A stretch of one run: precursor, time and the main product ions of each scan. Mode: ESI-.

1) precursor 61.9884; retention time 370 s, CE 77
abundant (> 50 %): 61.9885 | low abundance (≤ 15 %): 45.9935

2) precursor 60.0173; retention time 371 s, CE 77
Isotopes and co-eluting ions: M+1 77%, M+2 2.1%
abundant (> 50 %): 60.0173

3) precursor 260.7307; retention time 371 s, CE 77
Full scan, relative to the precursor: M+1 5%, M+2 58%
abundant (> 50 %): 78.9190 / 80.9170 / 260.7306 | low abundance (≤ 15 %): 51.4063 / 94.6491 / 106.5277 / 115.7843 / 133.2616 / 155.2815

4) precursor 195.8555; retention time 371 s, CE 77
abundant (> 50 %): 61.9885 | low abundance (≤ 15 %): 51.7146 / 52.0288 / 120.8894

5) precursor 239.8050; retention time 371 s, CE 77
abundant (> 50 %): 61.9885 | low abundance (≤ 15 %): 50.3802 / 55.6032 / 56.1234 / 69.4755 / 93.7960 / 94.9873 / 102.1815

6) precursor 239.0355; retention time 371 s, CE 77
abundant (> 50 %): 61.9884 | low abundance (≤ 15 %): 52.2909 / 171.5678 / 179.1167

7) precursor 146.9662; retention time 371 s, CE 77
abundant (> 50 %): 61.9885 | low abundance (≤ 15 %): 45.9935

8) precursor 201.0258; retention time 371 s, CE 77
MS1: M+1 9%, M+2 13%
abundant (> 50 %): 59.0139 | low abundance (≤ 15 %): 157.0360 / 201.0262

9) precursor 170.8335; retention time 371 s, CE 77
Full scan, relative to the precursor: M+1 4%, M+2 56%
abundant (> 50 %): 170.8334 | low abundance (≤ 15 %): 43.6386 / 45.3704 / 106.4178

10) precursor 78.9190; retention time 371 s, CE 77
abundant (> 50 %): 78.9189 | low abundance (≤ 15 %): 59.7411 / 66.0646

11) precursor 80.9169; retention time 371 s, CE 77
abundant (> 50 %): 80.9170 | low abundance (≤ 15 %): 44.8622 / 45.6529 / 55.7563 / 66.1982 / 72.3841

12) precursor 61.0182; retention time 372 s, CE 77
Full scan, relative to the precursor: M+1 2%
abundant (> 50 %): 61.0182

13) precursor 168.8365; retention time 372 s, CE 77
abundant (> 50 %): 168.8364 | low abundance (≤ 15 %): 59.2080 / 65.6049

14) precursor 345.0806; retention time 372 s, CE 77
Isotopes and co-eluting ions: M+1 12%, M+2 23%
abundant (> 50 %): 61.9884 | low abundance (≤ 15 %): 72.8024 / 95.1693 / 147.2083 / 184.7993

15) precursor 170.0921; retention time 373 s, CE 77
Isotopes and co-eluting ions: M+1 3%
abundant (> 50 %): 153.0653 | less abundant (15–50 %): 72.0091 / 170.0925 | low abundance (≤ 15 %): 76.0830 / 89.9972

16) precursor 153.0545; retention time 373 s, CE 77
abundant (> 50 %): 47.9995 | less abundant (15–50 %): 46.9961 | low abundance (≤ 15 %): 87.0045 / 94.9059

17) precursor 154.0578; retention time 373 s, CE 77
abundant (> 50 %): 47.9995 | low abundance (≤ 15 %): 105.0512 / 154.0580

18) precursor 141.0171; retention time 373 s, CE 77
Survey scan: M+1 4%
abundant (> 50 %): 59.0140

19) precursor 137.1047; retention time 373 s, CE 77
abundant (> 50 %): 137.1048 | low abundance (≤ 15 %): 46.0017 / 78.9812

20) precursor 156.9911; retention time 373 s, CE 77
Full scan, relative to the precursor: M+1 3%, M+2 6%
abundant (> 50 %): 59.0140 | low abundance (≤ 15 %): 66.0665 / 98.0857

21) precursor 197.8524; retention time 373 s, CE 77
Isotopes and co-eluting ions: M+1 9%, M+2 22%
abundant (> 50 %): 61.9885 | low abundance (≤ 15 %): 86.0970 / 160.4406 / 168.5956

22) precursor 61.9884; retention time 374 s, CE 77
abundant (> 50 %): 61.9885 | low abundance (≤ 15 %): 45.9935

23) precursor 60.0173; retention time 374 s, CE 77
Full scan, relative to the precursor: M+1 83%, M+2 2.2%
abundant (> 50 %): 60.0173

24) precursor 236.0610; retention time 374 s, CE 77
abundant (> 50 %): 59.0139 / 154.0579 | low abundance (≤ 15 %): 113.9194

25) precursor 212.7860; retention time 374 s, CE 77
abundant (> 50 %): 78.9190 | less abundant (15–50 %): 212.7867 | low abundance (≤ 15 %): 48.5341 / 58.4997 / 108.5125

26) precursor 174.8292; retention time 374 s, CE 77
abundant (> 50 %): 174.8288 | low abundance (≤ 15 %): 42.2007 / 66.9120

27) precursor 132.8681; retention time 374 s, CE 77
abundant (> 50 %): 132.8680 | low abundance (≤ 15 %): 43.6362 / 76.0397 / 84.6933 / 85.5740 / 95.3830

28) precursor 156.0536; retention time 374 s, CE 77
abundant (> 50 %): 49.9953 | low abundance (≤ 15 %): 47.9996 / 56.8625 / 77.3180 / 82.2871 / 124.0469

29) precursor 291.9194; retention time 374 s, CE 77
abundant (> 50 %): 255.9440 | less abundant (15–50 %): 154.0578 / 253.9439 / 291.9221

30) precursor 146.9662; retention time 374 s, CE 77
abundant (> 50 %): 61.9885 | low abundance (≤ 15 %): 45.9936

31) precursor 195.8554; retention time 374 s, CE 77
abundant (> 50 %): 61.9885 | low abundance (≤ 15 %): 44.0892 / 45.9935 / 47.5524 / 47.6304 / 49.0176 / 101.8299 / 109.1557

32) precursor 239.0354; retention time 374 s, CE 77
abundant (> 50 %): 61.9885 | low abundance (≤ 15 %): 53.1774 / 65.6815 / 69.1489 / 81.6283 / 95.3687 / 146.4893

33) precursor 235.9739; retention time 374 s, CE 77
abundant (> 50 %): 59.0139 / 154.0580 | low abundance (≤ 15 %): 77.8339 / 163.6476

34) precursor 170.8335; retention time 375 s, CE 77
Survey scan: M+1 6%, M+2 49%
abundant (> 50 %): 170.8335 | low abundance (≤ 15 %): 42.6766 / 47.4509 / 47.5488 / 52.3262 / 70.5352 / 115.1585 / 135.9169

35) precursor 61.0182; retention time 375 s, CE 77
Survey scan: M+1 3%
abundant (> 50 %): 61.0182

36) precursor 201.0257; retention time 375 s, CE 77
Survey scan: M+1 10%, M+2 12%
abundant (> 50 %): 59.0139 | low abundance (≤ 15 %): 157.0358 / 201.0261

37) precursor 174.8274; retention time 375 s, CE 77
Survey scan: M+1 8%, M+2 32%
abundant (> 50 %): 174.8287 | low abundance (≤ 15 %): 61.9713 / 78.5691

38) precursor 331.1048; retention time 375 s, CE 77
abundant (> 50 %): 154.0577 | low abundance (≤ 15 %): 72.0914 / 248.8714 / 266.9634

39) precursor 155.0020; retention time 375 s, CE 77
abundant (> 50 %): 48.9990 | less abundant (15–50 %): 41.6215 / 42.2485 / 43.5850 / 55.5848 / 89.5509

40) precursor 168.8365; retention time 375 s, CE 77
abundant (> 50 %): 168.8366 | low abundance (≤ 15 %): 60.2399 / 93.4200

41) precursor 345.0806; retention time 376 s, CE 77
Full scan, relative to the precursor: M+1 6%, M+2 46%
abundant (> 50 %): 61.9885 | low abundance (≤ 15 %): 57.8906 / 89.0936 / 96.9550 / 216.8529

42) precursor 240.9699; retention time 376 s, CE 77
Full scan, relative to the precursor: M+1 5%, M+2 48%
abundant (> 50 %): 59.0140 | low abundance (≤ 15 %): 61.9885 / 69.6430

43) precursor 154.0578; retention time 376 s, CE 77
abundant (> 50 %): 47.9995 | low abundance (≤ 15 %): 105.0513 / 154.0579

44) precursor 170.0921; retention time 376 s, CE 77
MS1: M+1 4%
abundant (> 50 %): 153.0652 / 170.0927 | less abundant (15–50 %): 72.0095 | low abundance (≤ 15 %): 154.9158

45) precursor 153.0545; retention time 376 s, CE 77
abundant (> 50 %): 47.9996 | less abundant (15–50 %): 46.9961 | low abundance (≤ 15 %): 45.2457 / 60.7951 / 62.8011

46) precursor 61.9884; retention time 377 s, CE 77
abundant (> 50 %): 61.9885 | low abundance (≤ 15 %): 45.9935

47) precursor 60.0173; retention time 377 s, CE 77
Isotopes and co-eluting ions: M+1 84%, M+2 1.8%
abundant (> 50 %): 60.0173

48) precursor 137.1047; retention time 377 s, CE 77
abundant (> 50 %): 137.1048 | low abundance (≤ 15 %): 47.2143 / 48.5437 / 52.6334 / 98.8420 / 119.4029 / 133.5246

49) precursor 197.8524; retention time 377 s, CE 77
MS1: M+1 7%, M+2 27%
abundant (> 50 %): 61.9885 | low abundance (≤ 15 %): 45.9938 / 50.3208 / 65.4494 / 95.1062

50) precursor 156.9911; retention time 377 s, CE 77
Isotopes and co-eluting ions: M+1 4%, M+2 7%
abundant (> 50 %): 59.0139 | low abundance (≤ 15 %): 42.4363 / 50.5246 / 54.8037 / 58.8251 / 63.9364 / 100.3597

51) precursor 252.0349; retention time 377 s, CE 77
abundant (> 50 %): 154.0582 | less abundant (15–50 %): 84.1673 / 122.7180 / 141.4693 / 142.2480 / 152.6824 / 183.8687

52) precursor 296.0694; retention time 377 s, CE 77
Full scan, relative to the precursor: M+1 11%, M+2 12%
abundant (> 50 %): 154.0579 | less abundant (15–50 %): 59.0140 / 69.9815 / 155.9319 / 254.0609

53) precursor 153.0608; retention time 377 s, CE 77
abundant (> 50 %): 47.9995 | less abundant (15–50 %): 46.9962 | low abundance (≤ 15 %): 45.9219 / 48.5925 / 115.5847

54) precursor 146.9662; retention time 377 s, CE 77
abundant (> 50 %): 61.9885 | low abundance (≤ 15 %): 45.9935

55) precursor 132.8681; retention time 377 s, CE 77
abundant (> 50 %): 132.8681 | low abundance (≤ 15 %): 43.2800 / 69.9038

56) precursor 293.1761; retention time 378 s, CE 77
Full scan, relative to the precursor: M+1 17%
abundant (> 50 %): 220.1474 / 221.1549 / 236.1062 | low abundance (≤ 15 %): 71.0140 / 84.0642 / 192.1164

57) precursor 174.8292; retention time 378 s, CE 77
abundant (> 50 %): 174.8291 | low abundance (≤ 15 %): 48.5364 / 59.0139 / 97.1233 / 101.7705

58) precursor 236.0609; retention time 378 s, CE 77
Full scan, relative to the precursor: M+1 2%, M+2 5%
abundant (> 50 %): 59.0139 / 154.0582 | low abundance (≤ 15 %): 61.0925 / 74.8939 / 177.0940

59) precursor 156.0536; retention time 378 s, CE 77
abundant (> 50 %): 49.9953 | low abundance (≤ 15 %): 40.1486 / 44.4273 / 44.5284 / 47.9995 / 50.3093 / 63.1001 / 66.2799 / 73.1032 / 123.7133 / 133.7896

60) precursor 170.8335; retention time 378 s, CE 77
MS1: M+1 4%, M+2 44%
abundant (> 50 %): 170.8336 | low abundance (≤ 15 %): 44.0312 / 61.9750 / 145.4917

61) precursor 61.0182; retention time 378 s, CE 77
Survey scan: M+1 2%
abundant (> 50 %): 61.0182

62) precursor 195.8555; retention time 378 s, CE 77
abundant (> 50 %): 61.9885 | low abundance (≤ 15 %): 45.9934 / 58.5311 / 63.9236 / 65.1806 / 88.3287 / 162.2259 / 165.5070

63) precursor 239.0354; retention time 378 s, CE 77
abundant (> 50 %): 61.9885 | low abundance (≤ 15 %): 68.1020 / 115.0787 / 130.0578 / 156.8578 / 230.9217 / 232.2211

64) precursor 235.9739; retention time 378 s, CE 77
abundant (> 50 %): 59.0140 | less abundant (15–50 %): 154.0580 | low abundance (≤ 15 %): 209.5091

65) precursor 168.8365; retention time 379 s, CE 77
abundant (> 50 %): 168.8365 | low abundance (≤ 15 %): 46.9059 / 89.0371 / 126.9693

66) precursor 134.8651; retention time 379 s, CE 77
abundant (> 50 %): 134.8657 | low abundance (≤ 15 %): 99.9261

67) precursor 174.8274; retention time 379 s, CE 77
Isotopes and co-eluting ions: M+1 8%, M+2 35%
abundant (> 50 %): 174.8287 | low abundance (≤ 15 %): 52.9105 / 148.8319 / 149.1224

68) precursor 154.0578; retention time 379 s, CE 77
abundant (> 50 %): 47.9995 | low abundance (≤ 15 %): 154.0579

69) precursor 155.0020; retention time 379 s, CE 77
abundant (> 50 %): 48.9990 | less abundant (15–50 %): 49.9955 / 54.9800 / 72.9274 / 144.1425

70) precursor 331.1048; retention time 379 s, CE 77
abundant (> 50 %): 154.0578 | less abundant (15–50 %): 215.9211 / 277.7126 / 321.0474

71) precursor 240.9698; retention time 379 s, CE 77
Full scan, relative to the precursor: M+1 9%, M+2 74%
abundant (> 50 %): 59.0138 | less abundant (15–50 %): 216.1484 | low abundance (≤ 15 %): 61.9886 / 63.9958 / 160.9886

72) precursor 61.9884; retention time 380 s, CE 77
abundant (> 50 %): 61.9885 | low abundance (≤ 15 %): 45.9936

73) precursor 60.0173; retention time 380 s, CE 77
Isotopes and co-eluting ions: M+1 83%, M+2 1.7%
abundant (> 50 %): 60.0173

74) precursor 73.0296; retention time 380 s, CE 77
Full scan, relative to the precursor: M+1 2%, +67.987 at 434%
abundant (> 50 %): 73.0297 | low abundance (≤ 15 %): 71.0276

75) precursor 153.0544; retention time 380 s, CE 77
abundant (> 50 %): 47.9996 | low abundance (≤ 15 %): 46.9963 / 82.8783 / 95.9922

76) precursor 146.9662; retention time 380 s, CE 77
abundant (> 50 %): 61.9885 | low abundance (≤ 15 %): 45.9936

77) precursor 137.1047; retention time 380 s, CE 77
abundant (> 50 %): 137.1048 | low abundance (≤ 15 %): 44.9578 / 116.1560 / 118.8677

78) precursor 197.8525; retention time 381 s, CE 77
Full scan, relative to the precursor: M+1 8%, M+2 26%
abundant (> 50 %): 61.9885 | low abundance (≤ 15 %): 45.9936

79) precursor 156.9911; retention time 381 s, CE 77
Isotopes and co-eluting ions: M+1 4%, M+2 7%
abundant (> 50 %): 59.0140 | low abundance (≤ 15 %): 40.6282 / 42.4965 / 60.2355 / 83.7116

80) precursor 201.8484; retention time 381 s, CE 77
abundant (> 50 %): 59.0139 / 61.9885 | less abundant (15–50 %): 60.0173 | low abundance (≤ 15 %): 83.0995 / 139.1472

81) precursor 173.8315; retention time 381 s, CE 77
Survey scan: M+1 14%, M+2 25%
abundant (> 50 %): 61.9887 / 173.8322 | less abundant (15–50 %): 40.4531 / 46.7035 / 169.3045

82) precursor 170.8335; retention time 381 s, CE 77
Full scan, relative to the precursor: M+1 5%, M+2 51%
abundant (> 50 %): 170.8337 | low abundance (≤ 15 %): 52.2749

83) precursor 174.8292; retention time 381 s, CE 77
abundant (> 50 %): 174.8288 | low abundance (≤ 15 %): 42.5700 / 50.3629 / 55.0763 / 59.2409 / 107.9499 / 142.3724

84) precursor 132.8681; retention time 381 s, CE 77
abundant (> 50 %): 132.8681 | low abundance (≤ 15 %): 42.2551 / 45.6466 / 45.9825 / 49.3585 / 50.9981 / 59.5386 / 66.4557

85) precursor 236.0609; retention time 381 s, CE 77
abundant (> 50 %): 59.0140 | less abundant (15–50 %): 154.0576 | low abundance (≤ 15 %): 176.9626 / 191.9855 / 192.1147

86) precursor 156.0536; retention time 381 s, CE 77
abundant (> 50 %): 49.9953 | low abundance (≤ 15 %): 53.4484 / 56.6971 / 57.6434 / 58.6224 / 85.7254 / 128.7568

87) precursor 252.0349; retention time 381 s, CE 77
abundant (> 50 %): 57.5072 / 73.1108 / 90.1808 / 96.6549 / 115.0874 / 119.2836 / 154.0590 / 167.3211 / 190.1799

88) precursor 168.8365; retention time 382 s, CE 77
abundant (> 50 %): 168.8366 | low abundance (≤ 15 %): 43.8682 / 74.1805 / 77.4028 / 145.0374 / 164.1941

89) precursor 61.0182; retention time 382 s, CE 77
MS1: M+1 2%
abundant (> 50 %): 61.0182

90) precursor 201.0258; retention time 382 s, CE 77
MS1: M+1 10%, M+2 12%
abundant (> 50 %): 59.0140 | low abundance (≤ 15 %): 61.9885 / 157.0355 / 201.0261

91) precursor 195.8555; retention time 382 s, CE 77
abundant (> 50 %): 61.9885 | low abundance (≤ 15 %): 45.9936 / 112.0574 / 195.8548

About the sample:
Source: Escherichia coli
Instrument: Thermo Orbitrap Exploris 240
Sample: time: 4 h; dose: 4x MIC; material: bacterial cell pellet; strain: clinical isolate
Dataset: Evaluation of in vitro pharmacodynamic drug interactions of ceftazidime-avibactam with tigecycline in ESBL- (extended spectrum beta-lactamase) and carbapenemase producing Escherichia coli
